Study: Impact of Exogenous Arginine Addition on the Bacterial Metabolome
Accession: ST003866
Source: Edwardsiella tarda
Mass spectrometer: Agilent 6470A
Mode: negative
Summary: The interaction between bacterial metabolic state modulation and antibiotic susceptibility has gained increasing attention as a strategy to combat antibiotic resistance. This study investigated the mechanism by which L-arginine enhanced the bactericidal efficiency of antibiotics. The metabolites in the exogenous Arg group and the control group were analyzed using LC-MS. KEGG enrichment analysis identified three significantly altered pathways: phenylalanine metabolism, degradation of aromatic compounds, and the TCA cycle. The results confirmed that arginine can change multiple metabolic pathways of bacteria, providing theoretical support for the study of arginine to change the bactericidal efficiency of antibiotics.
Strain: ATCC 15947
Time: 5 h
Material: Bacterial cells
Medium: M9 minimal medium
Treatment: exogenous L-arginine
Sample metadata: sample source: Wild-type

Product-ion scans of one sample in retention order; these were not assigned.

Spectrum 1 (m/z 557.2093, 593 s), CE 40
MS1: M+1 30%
productMz = [78.958,129.166,148.956,152.995,160.032,217.858,217.884,220.984,253.217,286.997,390.139,421.236,489.224]
y = [52,10,12,76,10,25,100,9,45,10,10,48,22]

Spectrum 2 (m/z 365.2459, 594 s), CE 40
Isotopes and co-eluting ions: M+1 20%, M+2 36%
productMz = [76.073,163.131,218.259,221.003]
y = [74,81,100,98]

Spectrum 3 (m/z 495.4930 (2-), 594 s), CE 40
productMz = [78.958,152.995,227.032,267.233,268.236]
y = [7,24,3,100,3]

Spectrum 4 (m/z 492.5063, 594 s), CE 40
productMz = [78.958,214.048,295.264,296.268]
y = [4,2,100,5]

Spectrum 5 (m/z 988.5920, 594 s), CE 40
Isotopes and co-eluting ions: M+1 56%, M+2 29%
productMz = [78.958,152.995,219.264,227.032,267.233,268.236,295.263,495.273,495.356,496.277]
y = [12,25,4,3,100,4,2,93,3,5]

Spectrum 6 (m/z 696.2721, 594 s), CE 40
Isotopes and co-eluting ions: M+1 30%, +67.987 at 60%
productMz = [78.957,112.984,137.881,196.038,215.773,295.264,421.861,492.310,556.332,560.297,599.488,652.451]
y = [8,12,3,4,3,100,3,48,3,18,4,3]

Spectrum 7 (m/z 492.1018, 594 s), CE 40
productMz = [78.958,295.264,296.268]
y = [2,100,2]

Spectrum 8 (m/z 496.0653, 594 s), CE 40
productMz = [78.958,96.968,152.995,171.006,217.881,227.032,267.233,268.237]
y = [24,2,38,2,2,4,100,35]

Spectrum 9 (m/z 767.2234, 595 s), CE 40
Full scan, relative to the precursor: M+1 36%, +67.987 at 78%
productMz = [78.958,112.984,152.995,218.072,218.097,267.232,294.206,310.953,378.941,495.272,563.265]
y = [25,23,32,75,16,100,10,23,11,96,22]

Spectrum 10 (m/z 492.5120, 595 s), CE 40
productMz = [78.958,214.048,217.892,295.264,296.268]
y = [4,2,2,100,6]

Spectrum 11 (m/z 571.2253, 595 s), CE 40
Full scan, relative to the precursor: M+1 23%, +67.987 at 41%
productMz = [78.958,110.985,152.995,167.011,217.849,217.884,217.926,217.958,218.749,218.780,267.233,411.168,430.894,435.252,503.241]
y = [9,3,5,3,5,15,5,3,13,4,100,3,3,40,27]

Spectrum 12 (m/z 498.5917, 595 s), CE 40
productMz = [78.958,80.962,152.995,153.998,154.999,156.002,218.229,218.268,224.873,228.035,229.036,267.233,268.236,269.239,270.242]
y = [25,7,31,10,20,3,3,7,2,3,4,35,100,50,49]

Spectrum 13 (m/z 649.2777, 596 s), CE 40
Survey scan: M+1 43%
productMz = [78.958,104.953,115.920,130.943,152.995,171.006,221.282,267.232,421.239,516.802,649.278]
y = [100,9,47,37,81,31,36,18,16,9,39]

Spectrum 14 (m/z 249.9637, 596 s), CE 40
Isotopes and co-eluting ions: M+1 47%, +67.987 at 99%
productMz = [79.956,112.984,113.988,219.024]
y = [44,93,100,99]

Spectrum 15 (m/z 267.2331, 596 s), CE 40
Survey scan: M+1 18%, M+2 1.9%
productMz = [66.807,267.233]
y = [1,100]

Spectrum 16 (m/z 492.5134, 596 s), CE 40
productMz = [78.958,214.048,217.807,267.233,295.264,296.267]
y = [4,2,3,3,100,5]

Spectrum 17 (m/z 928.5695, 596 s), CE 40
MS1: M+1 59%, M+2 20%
productMz = [78.958,80.087,112.984,152.994,173.077,180.897,218.269,267.233,295.264,435.254,492.309,529.532]
y = [7,4,12,6,4,4,40,53,100,20,65,4]

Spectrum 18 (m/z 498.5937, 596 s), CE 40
productMz = [78.958,80.962,152.995,153.998,154.999,156.002,158.925,158.977,218.243,224.860,228.034,253.216,267.233,268.236,269.239,270.242,356.099]
y = [27,9,32,11,21,2,2,2,6,4,3,2,32,100,48,48,2]

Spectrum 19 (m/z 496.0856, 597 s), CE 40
productMz = [55.030,78.958,152.995,227.032,267.233,268.236]
y = [3,20,35,5,100,40]

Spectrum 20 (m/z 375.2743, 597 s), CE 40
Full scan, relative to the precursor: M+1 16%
productMz = [66.891,102.955,112.984,137.937,158.134,170.945,218.262,238.930,339.992,354.997]
y = [11,100,24,12,14,18,12,16,15,17]

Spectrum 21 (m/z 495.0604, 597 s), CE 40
productMz = [55.030,78.958,152.995,227.032,267.233]
y = [4,19,31,5,100]

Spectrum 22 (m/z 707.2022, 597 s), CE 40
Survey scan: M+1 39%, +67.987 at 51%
productMz = [61.071,68.093,78.958,110.984,112.984,145.954,167.011,180.972,192.989,217.982,267.233,365.719,435.250,503.239]
y = [3,3,8,4,40,3,3,4,3,34,100,3,24,42]

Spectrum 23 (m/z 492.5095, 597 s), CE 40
productMz = [78.958,140.010,152.995,214.048,267.233,295.264,295.293,296.268]
y = [5,2,2,2,8,100,2,4]

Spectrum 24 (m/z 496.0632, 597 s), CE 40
productMz = [55.030,78.958,152.995,153.998,227.032,267.233,268.236]
y = [2,16,33,2,4,100,33]

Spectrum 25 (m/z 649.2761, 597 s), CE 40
productMz = [78.958,109.112,115.919,117.922,130.943,152.995,171.005,267.234,421.237,649.277]
y = [100,8,25,8,26,73,39,12,10,31]

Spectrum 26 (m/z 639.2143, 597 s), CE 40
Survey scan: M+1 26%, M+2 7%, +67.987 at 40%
productMz = [78.958,110.984,112.984,152.994,167.011,185.021,218.754,267.233,268.237,435.251,503.238]
y = [6,4,13,3,2,4,3,100,4,40,26]

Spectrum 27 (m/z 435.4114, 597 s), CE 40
productMz = [78.958,110.984,185.021,267.233,268.236]
y = [3,2,3,100,6]

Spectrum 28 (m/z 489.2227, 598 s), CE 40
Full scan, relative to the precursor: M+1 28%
productMz = [78.958,110.984,148.956,152.995,167.010,185.022,218.219,218.245,250.796,253.217,421.236,422.243]
y = [32,10,4,41,4,5,29,7,4,100,72,4]

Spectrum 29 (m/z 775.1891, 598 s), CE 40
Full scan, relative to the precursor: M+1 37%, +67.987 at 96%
productMz = [78.958,112.984,220.919,220.942,267.233,282.926,435.252,503.239,552.228]
y = [6,50,12,10,100,5,20,37,5]

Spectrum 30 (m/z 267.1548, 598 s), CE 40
productMz = [66.807]
y = [100]

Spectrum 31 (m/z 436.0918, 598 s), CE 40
productMz = [78.958,110.984,185.021,267.234,268.236]
y = [3,3,3,100,37]

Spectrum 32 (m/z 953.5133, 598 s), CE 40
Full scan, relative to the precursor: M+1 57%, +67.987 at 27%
productMz = [78.958,152.995,227.032,267.233,268.236,435.253,495.273,495.355,496.276,911.212,953.510]
y = [15,23,3,100,4,2,82,3,3,2,3]

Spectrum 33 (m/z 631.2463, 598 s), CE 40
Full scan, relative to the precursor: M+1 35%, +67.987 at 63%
productMz = [78.958,89.940,112.984,152.995,218.257,218.273,244.982,267.232,268.236,290.949,294.703,419.291,463.499,495.273,496.274,570.417]
y = [17,6,10,32,6,13,5,100,6,12,6,6,6,81,8,6]

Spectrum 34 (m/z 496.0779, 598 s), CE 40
productMz = [78.958,152.995,227.032,267.233,268.236]
y = [19,34,4,100,35]

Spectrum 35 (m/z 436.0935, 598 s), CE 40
productMz = [78.958,110.984,185.021,267.233,268.236]
y = [4,3,3,100,41]

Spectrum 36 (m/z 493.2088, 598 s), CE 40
productMz = [78.958,152.995,214.048,218.074,255.232,267.233,268.236,295.264,296.267,435.252,493.206]
y = [19,19,2,8,2,51,38,30,100,8,7]

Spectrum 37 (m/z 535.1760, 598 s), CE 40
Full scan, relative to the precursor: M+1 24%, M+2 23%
productMz = [78.958,99.925,110.984,115.919,116.928,152.995,167.011,178.883,179.892,180.899,193.907,194.916,196.894,217.861,217.888,254.248,266.939,267.233,268.238,297.291,433.898,535.178]
y = [60,8,10,9,10,10,6,24,15,11,25,9,43,52,12,5,6,20,9,24,6,100]

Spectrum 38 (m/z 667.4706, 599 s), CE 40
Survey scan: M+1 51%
productMz = [100.932,102.005,115.919,130.943,183.977,261.126,268.157,285.357,523.247,583.299]
y = [18,5,100,43,5,5,6,5,5,6]

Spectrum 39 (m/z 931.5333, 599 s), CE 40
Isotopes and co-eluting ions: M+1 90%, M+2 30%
productMz = [78.957,80.011,82.038,152.995,224.849,267.233,495.273,495.347,520.893]
y = [17,6,5,25,6,98,100,9,6]

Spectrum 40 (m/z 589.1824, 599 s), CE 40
productMz = [78.957,100.932,112.984,115.919,130.943,152.994,180.972,229.239,248.960,250.942,316.947,366.074]
y = [2,13,100,49,40,4,17,2,47,3,25,2]

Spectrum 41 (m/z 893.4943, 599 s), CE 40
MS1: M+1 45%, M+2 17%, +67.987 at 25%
productMz = [78.958,110.984,185.021,267.233,268.236,435.251,893.493]
y = [4,3,3,100,2,41,7]

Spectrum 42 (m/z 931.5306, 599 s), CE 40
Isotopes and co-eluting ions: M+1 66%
productMz = [70.016,78.958,102.060,120.940,148.171,152.995,218.757,238.932,267.233,434.848,495.272,496.273]
y = [6,14,7,5,6,29,16,6,93,7,100,6]

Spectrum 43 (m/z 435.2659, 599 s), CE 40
productMz = [78.958,110.984,185.021,267.233,268.236]
y = [3,3,3,100,4]

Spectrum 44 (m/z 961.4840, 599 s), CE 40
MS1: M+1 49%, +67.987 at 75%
productMz = [78.958,110.984,185.021,217.869,267.233,268.237,435.252,503.238,893.501]
y = [3,3,3,11,100,4,39,9,11]

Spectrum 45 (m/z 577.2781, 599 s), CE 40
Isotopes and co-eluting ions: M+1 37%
productMz = [78.958,80.977,108.918,128.861,152.995,204.142,216.922,267.233,268.236,281.248,281.283,462.711,509.288]
y = [24,4,5,4,51,4,4,25,8,100,6,5,57]

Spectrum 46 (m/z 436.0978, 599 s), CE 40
productMz = [78.958,110.984,185.021,267.234,268.236]
y = [4,3,4,100,38]

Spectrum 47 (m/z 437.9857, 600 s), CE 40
productMz = [78.958,110.984,185.021,218.825,267.233,268.237,269.239,270.243]
y = [5,3,3,3,54,51,100,9]

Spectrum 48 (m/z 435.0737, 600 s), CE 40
productMz = [78.958,110.984,185.021,267.233]
y = [3,3,3,100]

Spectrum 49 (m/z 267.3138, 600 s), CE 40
productMz = [265.933,267.163,267.234,267.286]
y = [1,1,100,1]

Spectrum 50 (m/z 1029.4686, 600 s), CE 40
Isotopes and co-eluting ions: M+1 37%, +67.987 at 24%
productMz = [78.958,110.984,112.984,167.010,185.021,267.233,268.236,435.252,503.239,893.500]
y = [5,3,3,2,2,100,3,36,22,7]

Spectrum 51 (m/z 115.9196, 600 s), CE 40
productMz = [99.925,100.925,115.920]
y = [29,2,100]

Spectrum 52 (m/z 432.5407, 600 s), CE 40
productMz = [62.298,66.435,93.613,220.655,272.381]
y = [16,17,16,100,15]

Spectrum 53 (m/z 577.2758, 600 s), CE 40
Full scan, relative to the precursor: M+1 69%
productMz = [78.958,130.039,152.995,178.889,193.153,196.940,262.878,267.233,268.238,281.248,509.289]
y = [29,5,41,5,6,5,6,18,10,100,67]

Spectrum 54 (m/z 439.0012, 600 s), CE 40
productMz = [78.958,80.962,110.984,112.988,185.021,187.026,267.233,268.236,269.206,269.239,270.242,271.245]
y = [7,3,5,2,3,3,23,100,2,63,88,7]

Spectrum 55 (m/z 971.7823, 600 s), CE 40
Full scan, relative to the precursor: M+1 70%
productMz = [78.958,81.971,152.994,224.854,224.878,253.805,267.233,313.277,414.789,435.250,436.252]
y = [11,5,13,10,6,5,100,5,5,45,7]

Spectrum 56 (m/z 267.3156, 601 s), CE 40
productMz = [267.166,267.233,267.286,267.305]
y = [1,100,1,1]

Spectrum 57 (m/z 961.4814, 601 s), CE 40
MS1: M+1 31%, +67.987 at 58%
productMz = [78.958,110.984,185.022,218.750,267.233,268.235,435.251,503.238,893.496]
y = [5,3,3,6,100,3,36,10,9]

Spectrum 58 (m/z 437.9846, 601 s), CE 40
productMz = [78.958,110.984,185.021,187.026,267.233,268.236,269.239,270.242]
y = [5,3,2,2,53,52,100,8]

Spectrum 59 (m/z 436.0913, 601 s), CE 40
productMz = [78.958,110.984,185.021,267.233,268.236]
y = [4,4,3,100,52]

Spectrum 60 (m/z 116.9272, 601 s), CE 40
productMz = [99.925,100.925,116.928]
y = [20,4,100]
